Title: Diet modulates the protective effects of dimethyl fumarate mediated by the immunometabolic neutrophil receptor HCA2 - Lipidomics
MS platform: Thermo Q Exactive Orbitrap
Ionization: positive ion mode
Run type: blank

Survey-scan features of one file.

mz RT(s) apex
822.755 2107 2.7e4
790.851 2107 2.4e4
1043.806 2107 2.2e4
1209.783 2107 2.2e4
1277.768 2107 1.7e4
975.819 2108 2.8e4
901.807 2108 2.2e4
1186.750 2108 1.6e4
509.957 2109 4.6e4
545.869 2109 4.0e4
507.926 2109 3.5e4
708.511 2109 2.9e4
591.887 2109 2.8e4
1020.796 2109 2.7e4
557.807 2109 2.6e4
727.861 2109 2.4e4
512.894 2109 2.4e4
510.887 2109 2.3e4
659.875 2109 2.0e4
551.968 2109 1.8e4
477.858 2111 2.5e4
1022.824 2111 2.1e4
909.784 2112 2.9e4
1050.770 2112 2.5e4
1033.046 2112 2.4e4
825.695 2112 2.2e4
913.825 2112 2.2e4
641.837 2112 2.2e4
635.642 2112 2.0e4
1074.817 2113 3.4e4
1168.747 2113 2.9e4
965.059 2113 2.6e4
1184.759 2113 2.6e4
566.539 2113 2.5e4
860.898 2113 2.4e4
677.662 2113 2.3e4
562.574 2113 2.3e4
802.868 2113 2.1e4
682.806 2113 2.0e4
591.589 2115 2.4e4
